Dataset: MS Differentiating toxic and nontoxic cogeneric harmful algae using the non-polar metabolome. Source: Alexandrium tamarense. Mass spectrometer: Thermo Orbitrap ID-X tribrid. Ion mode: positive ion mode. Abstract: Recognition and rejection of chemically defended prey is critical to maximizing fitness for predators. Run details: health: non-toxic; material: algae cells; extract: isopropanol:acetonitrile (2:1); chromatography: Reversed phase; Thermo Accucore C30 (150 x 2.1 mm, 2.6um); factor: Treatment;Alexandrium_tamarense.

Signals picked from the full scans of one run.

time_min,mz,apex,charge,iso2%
2.17,790.589,1.3e6,1,-
2.17,859.449,9.4e5,1,-
2.17,758.520,9.2e5,1,-
2.17,882.525,7.8e5,1,-
2.17,312.363,7.5e5,-,-
2.17,1220.767,7.4e5,1,28
2.17,792.505,6.3e5,1,-
2.17,968.555,6.3e5,1,-
2.17,880.509,5.9e5,1,-
2.17,692.473,5.5e5,-,-
2.17,598.453,4.9e5,-,-
2.17,374.378,4.6e5,-,-
2.17,834.500,3.8e5,-,-
2.17,1237.793,3.5e5,1,-
2.18,738.426,3.4e6,1,11
2.18,637.305,2.6e6,1,7
2.18,702.536,2.0e6,1,-
2.18,746.563,1.6e6,1,-
2.18,642.458,1.4e6,1,-
2.18,352.321,9.0e5,1,-
2.18,819.545,7.8e5,-,-
2.18,644.437,5.8e5,-,-
2.18,1257.583,4.9e5,-,-
2.18,1221.543,4.5e5,1,-
2.18,628.442,4.3e5,-,-
2.19,656.452,2.8e6,1,9
2.19,353.389,1.6e6,1,-
2.19,546.400,6.7e5,1,43
2.19,554.426,6.2e5,-,-
2.19,836.552,6.1e5,1,-
2.19,868.524,5.8e5,1,-
2.19,627.209,5.0e5,1,-
2.19,510.364,4.0e5,-,-
2.19,435.395,3.5e5,-,-
2.20,962.547,2.6e6,1,-
2.20,658.510,2.2e6,1,-
2.20,1217.389,1.8e6,1,55
2.20,788.531,8.0e5,1,-
2.20,985.513,7.6e5,1,-
2.20,650.225,7.3e5,1,-
2.20,967.503,6.2e5,1,-
2.20,530.405,6.2e5,-,-
2.20,1231.369,4.8e5,1,56
2.20,420.332,4.7e5,-,-
2.20,510.400,3.8e5,-,-
2.21,614.484,3.0e6,1,7
2.21,964.563,2.4e6,1,23
2.21,640.204,1.6e6,1,14
2.21,918.573,1.4e6,1,-
2.21,818.541,1.2e6,-,-
2.21,615.404,1.1e6,-,-
2.21,523.374,9.2e5,-,-
2.21,928.563,8.2e5,1,29
2.21,936.583,6.3e5,1,32
2.21,878.563,6.3e5,1,-
2.21,631.180,5.5e5,-,-
2.21,832.557,5.4e5,-,-
2.21,792.526,4.9e5,1,47
2.21,889.612,4.5e5,1,-
2.21,968.573,4.0e5,1,-
2.21,850.568,3.9e5,-,-
2.21,880.593,3.6e5,1,-
2.21,892.578,3.3e5,-,-
2.22,820.557,1.2e6,1,23
2.22,623.178,1.1e6,1,16
2.22,369.384,1.1e6,1,-
2.22,920.588,8.1e5,-,-
2.22,834.573,6.1e5,1,-
2.22,844.557,4.5e5,1,-
2.22,933.592,4.3e5,-,-
2.22,805.566,4.0e5,-,-
2.22,575.413,3.5e5,-,-
2.22,894.594,3.5e5,-,-
2.22,665.500,3.4e5,-,-
2.23,788.567,2.2e6,1,15
2.23,822.467,9.1e5,1,-
2.23,914.599,8.5e5,1,19
2.23,862.568,8.5e5,1,-
2.23,969.518,6.7e5,1,-
2.23,950.599,5.3e5,1,-
2.23,531.387,5.2e5,-,-
2.23,934.604,4.7e5,1,-
2.23,876.583,4.6e5,1,-
2.24,666.458,1.2e6,1,-
2.24,430.389,1.1e6,1,-
2.24,896.625,8.3e5,1,-
2.24,736.499,6.5e5,1,-
2.24,703.298,5.4e5,1,-
2.24,847.487,3.4e5,-,-
2.25,772.521,3.3e6,1,14
2.25,882.573,1.4e6,1,-
2.25,794.503,1.2e6,1,-
2.25,800.494,1.0e6,-,-
2.25,607.183,5.9e5,-,-
2.25,864.514,4.3e5,-,-
2.25,656.495,4.0e5,-,-
2.25,510.436,3.3e5,-,-
2.25,683.235,3.3e5,-,-
2.26,554.176,2.9e6,1,23
2.26,882.609,2.8e6,1,-
